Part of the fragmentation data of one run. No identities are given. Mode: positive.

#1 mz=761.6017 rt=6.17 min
(184.0742,1.00) (185.0773,0.38) (186.0787,0.27) (759.1570,0.04)

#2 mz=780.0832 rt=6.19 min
(184.0726,0.07) (385.2741,0.37) (388.2598,0.13) (575.5014,0.05)
(597.4863,0.15) (623.5037,0.94) (625.5080,0.07) (631.5109,0.13)
(651.5327,0.30) (721.4802,0.21) (772.5297,1.00)

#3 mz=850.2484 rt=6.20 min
(184.0728,0.08) (355.0721,0.07) (371.1042,0.06) (597.4896,0.04)
(623.5075,0.34) (651.5292,0.56) (665.5527,0.24) (721.4821,0.05)
(734.5613,0.10) (772.5309,0.09) (780.5502,0.56) (792.5554,1.00)
(850.2529,0.17)

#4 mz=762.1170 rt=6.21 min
(184.0740,0.24) (185.0776,0.06) (186.0786,0.04) (266.2841,0.11)
(279.2697,0.07) (359.2602,0.82) (364.2622,0.41) (581.4928,0.24)
(704.4985,0.04) (722.5218,1.00)

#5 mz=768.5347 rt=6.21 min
(184.0745,0.11) (185.0783,0.02) (186.0788,0.02) (359.2596,0.17)
(364.2601,0.09) (577.5242,0.03) (581.4943,0.08) (599.4960,0.10)
(624.5098,0.03) (625.5098,0.19) (626.5081,0.12) (627.5165,0.49)
(722.5132,0.40) (761.5706,0.04) (762.5929,0.48) (768.5372,1.00)

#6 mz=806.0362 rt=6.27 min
(184.0740,1.00) (623.4979,0.06) (649.5197,0.96) (747.4869,0.09)
(803.9954,0.04)

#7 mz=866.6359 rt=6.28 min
(184.0738,0.22) (725.5477,0.04) (808.5833,1.00) (858.6003,0.50)
(866.6304,0.26)

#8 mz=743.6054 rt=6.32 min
(184.0737,0.46) (314.2780,0.05) (575.5040,1.00) (600.5070,0.22)
(601.5060,0.20) (602.5129,0.94) (716.5566,0.78)

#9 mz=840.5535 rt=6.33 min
(655.5638,1.00) (699.5340,0.27)

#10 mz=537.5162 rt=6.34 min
(250.2527,0.07) (262.2545,0.84) (263.2579,0.38) (280.2658,0.12)
(281.2654,0.07) (500.4829,0.05) (501.4837,0.08) (518.4932,0.54)
(519.4974,1.00)

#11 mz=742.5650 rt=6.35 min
(184.0726,0.05) (314.2784,0.05) (580.5402,0.69) (599.5009,0.09)
(600.5081,0.11) (601.5129,1.00) (627.5390,0.05) (710.5154,0.08)

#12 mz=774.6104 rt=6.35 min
(184.0747,0.06) (579.5371,1.00) (716.5597,0.16) (742.5370,0.05)
(751.5524,0.05)

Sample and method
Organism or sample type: Mus musculus
Sample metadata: sex: male; material: retinal tissue; time: 1 year old; method: QTOF positive mode
Project: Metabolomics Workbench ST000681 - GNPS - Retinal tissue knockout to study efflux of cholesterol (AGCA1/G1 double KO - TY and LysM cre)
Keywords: Metabolomics Workbench, ST000681, MS analysis
